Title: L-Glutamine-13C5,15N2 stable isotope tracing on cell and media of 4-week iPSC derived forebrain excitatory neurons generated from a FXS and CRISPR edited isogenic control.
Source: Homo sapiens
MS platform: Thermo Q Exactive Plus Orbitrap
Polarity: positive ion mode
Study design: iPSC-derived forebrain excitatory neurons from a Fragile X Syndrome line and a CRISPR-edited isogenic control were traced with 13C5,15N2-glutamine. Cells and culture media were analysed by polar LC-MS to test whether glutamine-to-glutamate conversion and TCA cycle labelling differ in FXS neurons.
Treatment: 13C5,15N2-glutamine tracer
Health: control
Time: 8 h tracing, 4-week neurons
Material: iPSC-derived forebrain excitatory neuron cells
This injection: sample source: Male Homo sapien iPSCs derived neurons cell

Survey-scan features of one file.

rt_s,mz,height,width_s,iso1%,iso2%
203,127.062,4.2e4,9,-,-
205,122.072,3.9e5,186,-,-
205,148.097,2.7e5,43,-,-
205,108.056,1.1e5,36,-,-
205,237.087,6.4e4,12,-,-
205,219.026,5.3e4,15,-,-
206,250.051,3.6e5,88,-,-
206,371.143,1.6e5,25,-,-
206,148.043,1.2e5,14,-,-
206,167.154,6.3e4,35,-,-
206,183.113,5.9e4,23,-,-
206,237.164,4.5e4,13,-,-
208,197.103,1.8e5,17,-,-
208,232.118,1.7e5,20,-,-
208,173.038,1.5e5,20,-,-
208,316.176,6.1e4,13,-,-
208,302.124,6.0e4,15,-,-
208,135.081,4.0e4,12,-,-
209,204.123,9.4e4,29,-,-
209,133.064,4.8e4,17,-,-
211,97.077,8.9e5,23,-,-
211,128.954,6.4e5,55,-,-
211,224.038,3.3e5,15,-,-
211,184.108,6.0e4,26,-,-
211,150.128,5.2e4,22,-,-
211,173.092,4.8e4,25,-,-
211,128.090,3.4e4,10,-,-
212,246.170,5.9e5,25,14,-
212,235.081,8.1e4,77,-,-
212,322.119,4.9e4,9,-,-
213,198.076,4.8e4,13,-,-
213,287.127,4.1e4,10,-,-
215,154.050,1.1e5,17,-,-
215,155.093,5.3e4,23,-,-
215,161.092,5.1e4,20,-,-
216,139.123,7.5e5,103,-,-
216,143.082,5.8e5,32,8,-
216,268.118,4.0e5,25,16,-
216,202.108,3.0e5,26,-,-
216,156.102,1.9e5,33,-,-
216,136.112,5.6e4,35,-,-
216,126.128,5.2e4,19,-,-
216,192.077,4.6e4,15,-,-
216,81.071,4.6e4,17,-,-
218,90.092,8.0e5,39,-,-
218,121.040,4.0e5,17,-,-
218,139.050,2.7e5,22,-,-
218,208.061,1.3e5,20,-,-
218,257.103,9.7e4,16,-,-
218,206.093,6.7e4,20,-,-
218,297.000,5.9e4,10,-,-
218,252.109,3.9e4,10,-,-
218,186.149,3.8e4,10,-,-
219,289.047,9.4e4,32,-,-
219,260.103,5.5e4,19,-,-
219,560.471,4.2e4,17,-,-
221,100.022,6.6e5,19,-,-
221,220.118,3.3e5,25,-,-
221,134.081,1.7e5,15,-,-
221,184.097,1.7e5,35,-,-
221,279.101,1.6e5,17,-,-
221,239.070,8.0e4,33,-,-
221,129.055,6.2e4,32,-,-
221,234.918,4.6e4,20,-,-
222,104.037,6.4e4,107,-,-
222,240.142,5.7e4,19,-,-
222,147.027,4.5e4,12,-,-
224,158.081,2.5e5,55,-,-
224,152.071,2.0e5,20,-,-
224,453.343,4.9e4,17,-,-
224,95.025,4.8e4,38,-,-
224,172.112,3.8e4,7,-,-
225,144.928,1.9e5,55,-,-
225,175.054,8.3e4,9,-,-
225,405.200,7.2e4,62,-,-
225,135.117,7.1e4,90,-,-
225,156.150,5.0e4,22,-,-
225,105.070,4.7e4,12,-,-
225,214.217,3.9e4,26,-,-
227,150.048,3.8e5,9,-,-
227,176.092,3.3e5,26,-,-
227,271.075,2.2e5,20,-,-
227,208.133,9.3e4,55,-,-
227,148.039,7.8e4,12,-,-
227,134.060,5.8e4,16,-,-
227,171.076,4.7e4,30,-,-
228,95.061,5.9e5,70,-,-
228,151.098,2.4e5,29,-,-
228,267.065,2.3e5,33,-,-
228,191.082,1.6e5,10,-,-
228,289.029,9.1e4,13,-,-
228,161.082,6.0e4,54,-,-
228,399.127,5.7e4,16,-,-
228,91.095,5.2e4,28,-,-
229,94.066,6.1e5,16,7,-
229,113.071,5.6e5,22,-,-
229,186.076,3.7e5,16,-,-
229,169.063,2.3e5,14,-,-
229,89.108,1.2e5,52,-,-
229,248.092,9.5e4,22,-,-
229,266.080,8.6e4,48,-,-
229,133.080,8.1e4,84,-,-
229,159.100,8.0e4,46,-,-
229,163.087,6.1e4,35,-,-
229,162.113,4.5e4,30,-,-
231,267.047,4.0e5,17,-,-
231,151.052,2.5e5,13,-,-
231,238.107,9.7e4,22,-,-
231,106.066,9.2e4,19,-,-
231,245.101,6.2e4,42,-,-
231,166.050,6.1e4,13,-,-
231,290.269,6.1e4,9,-,-
231,238.180,5.8e4,14,-,-
231,236.073,5.2e4,45,-,-
231,134.118,4.9e4,22,-,-
231,178.086,4.9e4,16,-,-
231,326.280,4.8e4,29,-,-
231,222.099,4.7e4,41,-,-
231,240.181,4.6e4,10,-,-
232,139.087,2.9e5,30,-,-
232,150.045,1.1e5,10,-,-
232,165.102,7.1e4,58,-,-
232,154.072,5.3e4,29,-,-
232,286.311,4.7e4,41,-,-
232,242.284,3.7e4,17,-,-
234,311.028,1.3e5,19,-,-
234,329.113,5.6e4,16,-,-
234,161.092,5.1e4,13,-,-
234,166.975,4.3e4,16,-,-
235,162.055,2.6e5,14,-,-
235,377.145,1.7e5,20,-,-
235,168.077,1.1e5,14,-,-
235,165.114,1.0e5,32,-,-
235,226.119,6.7e4,22,-,-
235,83.050,4.9e4,20,-,-
235,146.165,4.5e4,36,-,-
235,183.113,4.0e4,17,-,-
235,167.107,3.3e4,12,-,-
237,143.154,3.1e5,39,-,-
237,127.050,1.4e5,23,-,-
237,233.158,1.2e5,22,-,-
237,309.227,6.3e4,20,-,-
238,188.092,3.8e5,32,-,-
238,168.077,8.8e4,26,-,-
238,212.033,7.8e4,54,-,-
238,191.180,6.5e4,54,-,-
238,147.056,5.0e4,22,-,-
238,192.138,4.2e4,10,-,-
238,172.112,4.2e4,16,-,-
240,217.118,5.8e4,25,-,-
240,350.113,5.6e4,12,-,-
240,234.918,5.2e4,13,-,-
240,154.061,5.1e4,42,-,-
240,560.471,4.2e4,10,-,-
241,232.154,9.1e5,23,-,-
241,165.066,1.6e5,25,-,-
241,195.113,6.8e4,38,-,-
241,194.081,5.3e4,20,-,-
241,180.088,3.9e4,12,-,-
242,150.113,6.3e5,20,9,-
242,331.129,4.7e5,23,27,-
242,220.082,6.4e4,26,-,-
242,137.046,5.9e4,32,-,-
244,181.109,2.5e5,20,-,-
244,224.113,1.0e5,46,-,-
244,206.025,5.3e4,22,-,-
244,113.035,4.3e4,12,-,-
245,182.165,1.5e5,134,-,-
245,379.070,5.6e4,16,-,-
247,216.160,7.7e4,17,-,-
247,94.046,6.2e4,16,-,-
247,130.050,6.1e4,10,-,-
247,168.102,4.6e4,22,-,-
247,140.038,4.2e4,23,-,-
247,339.264,4.0e4,17,-,-
247,137.059,3.5e4,6,-,-
248,100.113,8.2e5,16,-,-
248,269.101,1.0e5,17,-,-
248,529.179,1.0e5,39,-,-
248,156.150,6.7e4,12,-,-
248,479.192,6.7e4,10,-,-
248,163.087,5.1e4,20,-,-
248,436.342,4.5e4,12,-,-
248,170.129,4.2e4,9,-,-
248,81.071,3.7e4,10,-,-
250,357.088,1.1e5,19,-,-
250,454.164,9.2e4,33,-,-
250,269.211,5.9e4,56,-,-
250,186.222,5.7e4,19,-,-
250,116.127,5.4e4,17,-,-
250,269.062,5.0e4,6,-,-
251,410.138,3.7e5,30,20,-
253,228.087,3.5e5,19,14,-
253,272.121,1.0e5,19,-,-
253,167.118,5.4e4,26,-,-
254,134.027,3.7e5,13,-,-
254,88.022,2.6e5,44,-,-
254,264.144,1.8e5,30,-,-
254,183.088,1.0e5,29,-,-
254,76.281,7.3e4,23,-,-
254,295.112,6.9e4,14,-,-
254,133.097,6.1e4,19,-,-
254,197.129,5.6e4,59,-,-
254,205.086,3.9e4,13,-,-
255,313.129,2.3e5,17,-,-
255,101.108,1.3e5,45,-,-
255,308.170,8.2e4,30,-,-
255,135.067,7.4e4,19,-,-
255,490.176,6.6e4,16,-,-
255,183.113,5.5e4,10,-,-
257,136.087,3.0e5,149,-,-
257,145.097,2.1e5,169,-,-
257,159.149,9.3e4,16,-,-
257,99.067,8.8e4,39,-,-
257,506.121,8.5e4,24,-,-
257,110.097,8.0e4,75,-,-
257,222.098,7.9e4,11,-,-
257,274.055,6.2e4,16,-,-
257,105.111,5.9e4,56,-,-
257,207.124,5.7e4,14,-,-
257,142.061,5.5e4,16,-,-
258,144.138,1.2e5,139,-,-
258,288.098,1.1e5,24,-,-
258,141.077,7.7e4,111,-,-
258,516.212,6.9e4,14,-,-
258,311.008,6.5e4,14,-,-
258,229.119,6.2e4,46,-,-
260,481.212,8.8e5,20,31,-
260,295.034,2.6e5,17,-,-
260,155.154,2.1e5,78,-,-
260,148.087,1.8e5,154,-,-
260,287.114,1.5e5,20,-,-
260,523.114,1.5e5,13,-,-
260,159.092,1.4e5,30,-,-
260,291.101,1.2e5,17,-,-
260,289.026,1.2e5,10,-,-
260,150.103,1.2e5,157,-,-
260,296.128,1.2e5,11,-,-
260,132.066,1.2e5,20,-,-
260,220.102,1.2e5,10,-,-
260,180.113,1.1e5,20,-,-
260,257.128,1.1e5,9,-,-
260,501.132,8.3e4,11,-,-
260,120.102,8.1e4,137,-,-
260,234.185,7.8e4,54,-,-
260,172.170,7.6e4,144,-,-
260,189.114,7.1e4,26,-,-
260,165.102,6.3e4,23,-,-
260,185.129,5.3e4,10,-,-
261,90.056,4.6e5,23,-,-
261,402.126,2.6e5,22,-,-
261,149.082,2.3e5,139,-,-
261,567.078,2.0e5,13,-,-
261,91.055,1.6e5,7,-,-
261,545.096,1.4e5,11,-,-
261,647.143,1.2e5,20,-,-
261,176.038,1.1e5,14,-,-
261,212.056,1.1e5,11,-,-
261,622.165,9.8e4,20,-,-
261,220.097,9.5e4,23,-,-
261,327.106,9.5e4,19,-,-
261,102.067,7.9e4,132,-,-
261,583.052,7.2e4,14,-,-
261,263.103,6.6e4,9,-,-
263,273.052,6.6e5,19,-,-
263,148.039,2.4e5,10,-,-
263,324.092,2.4e5,19,-,-
263,189.066,2.3e5,14,-,-
263,221.092,1.7e5,13,-,-
263,503.194,1.2e5,32,-,-
263,484.140,8.9e4,13,-,-
263,154.123,8.8e4,139,-,-
263,265.023,8.0e4,23,-,-
263,243.124,7.7e4,11,-,-
263,146.154,6.9e4,97,-,-
263,172.112,5.7e4,16,-,-
263,155.107,5.6e4,27,-,-
263,206.067,5.5e4,23,-,-
264,166.050,6.5e5,13,-,-
264,600.184,2.6e5,17,-,-
264,416.373,2.2e5,129,-,-
264,292.139,9.6e4,17,-,-
264,226.108,9.2e4,13,-,-
264,258.074,8.9e4,20,-,-
264,209.103,8.5e4,24,-,-
264,232.108,8.4e4,22,-,-
264,271.129,7.4e4,11,-,-
264,251.056,7.3e4,20,-,-
266,111.056,5.2e5,41,-,-
266,159.077,4.9e5,14,-,-
266,142.086,2.6e5,69,-,-
266,261.135,2.6e5,24,-,-
266,305.143,1.9e5,14,-,-
266,372.103,1.7e5,30,-,-
266,539.227,1.7e5,24,-,-
266,173.129,1.7e5,11,-,-
266,246.114,1.7e5,16,-,-
266,134.118,1.0e5,27,-,-
266,169.134,9.7e4,146,-,-
266,204.134,9.5e4,9,-,-
266,213.094,7.2e4,17,-,-
266,669.124,7.1e4,14,-,-
266,178.109,7.1e4,118,-,-
266,98.024,6.9e4,10,-,-
266,302.196,6.5e4,45,-,-
266,286.958,5.6e4,68,-,-
267,184.097,8.9e5,21,10,-
267,220.129,3.5e5,17,-,-
267,220.127,3.1e5,14,-,-
267,585.259,3.1e5,11,-,-
267,252.090,2.1e5,19,-,-
267,220.133,2.0e5,32,-,-
267,91.054,1.6e5,19,-,-
267,555.236,1.3e5,11,-,-
267,708.511,9.0e4,42,-,-
267,179.082,8.0e4,27,-,-
267,526.234,6.5e4,17,-,-
268,227.085,3.4e5,16,-,-
268,328.159,3.0e5,23,-,-
268,221.116,2.5e5,17,-,-
268,184.181,1.9e5,53,-,-
268,549.248,1.9e5,19,-,-
268,462.131,1.9e5,21,-,-
268,282.134,1.6e5,23,-,-
268,369.149,1.5e5,20,-,-
268,310.147,1.4e5,10,-,-
268,257.041,1.3e5,24,-,-
268,160.097,1.1e5,30,-,-
268,119.090,9.5e4,17,-,-
268,625.161,9.5e4,21,-,-
268,323.095,8.0e4,13,-,-
268,328.101,6.7e4,17,-,-
270,126.066,6.2e5,19,-,-
270,96.081,5.7e5,143,-,-
270,267.174,4.0e5,33,16,-
270,88.113,3.7e5,70,-,-
270,432.113,1.4e5,19,-,-
270,312.105,1.2e5,19,-,-
270,140.126,8.8e4,47,-,-
270,182.056,8.2e4,14,-,-
270,154.086,6.7e4,10,-,-
270,269.211,5.7e4,9,-,-
271,97.077,9.0e5,7,-,-
271,264.123,3.1e5,17,-,-
271,284.197,2.0e5,46,-,-
271,116.107,2.0e5,139,-,-
271,180.138,1.3e5,45,-,-
271,82.034,1.3e5,20,-,-
271,217.064,9.6e4,16,-,-
271,130.098,9.1e4,107,-,-
271,150.066,8.5e4,10,-,-
271,113.060,8.1e4,36,-,-
271,130.065,7.4e4,14,-,-
271,163.133,7.2e4,87,-,-
271,200.128,6.7e4,39,-,-
271,223.125,6.2e4,13,-,-
273,146.118,6.7e5,17,-,-
273,123.041,4.3e5,135,-,-
273,219.077,1.4e5,16,-,-
273,186.076,1.3e5,16,-,-
273,267.077,1.0e5,17,-,-
273,247.091,7.5e4,11,-,-
273,540.230,5.7e4,9,-,-
273,413.054,5.5e4,9,-,-
274,178.086,1.0e5,19,-,-
274,724.211,9.1e4,14,-,-
274,109.040,8.9e4,14,-,-
276,70.066,5.1e5,13,-,-
276,114.038,3.6e5,23,-,-
276,164.067,2.4e5,126,-,-
276,192.052,2.3e5,16,-,-
276,397.080,2.2e5,17,-,-
276,425.201,1.3e5,17,-,-
276,204.088,1.2e5,48,-,-
276,353.087,1.1e5,9,-,-
276,167.154,8.9e4,43,-,-
276,749.188,7.8e4,10,-,-
276,115.051,6.8e4,9,-,-
276,257.149,5.5e4,19,-,-
277,370.154,1.6e5,14,-,-
277,727.208,1.3e5,11,-,-
277,204.123,1.1e5,27,-,-
277,173.092,1.1e5,29,-,-
277,105.050,9.9e4,10,-,-
277,309.136,7.1e4,9,-,-
277,187.144,5.7e4,9,-,-
278,218.139,8.0e5,17,-,-
278,83.061,7.9e5,72,-,-
278,391.072,6.4e5,19,19,-
278,258.170,4.6e5,14,-,-
278,331.109,4.3e5,19,-,-
278,263.121,2.6e5,19,-,-
278,428.276,1.8e5,71,-,-
278,73.085,1.2e5,61,-,-
278,88.278,1.2e5,19,-,-
278,198.149,9.9e4,11,-,-
280,366.095,5.1e5,20,-,-
280,510.168,2.5e5,11,-,-
281,209.096,8.8e5,13,-,-
281,244.098,6.2e5,21,-,-
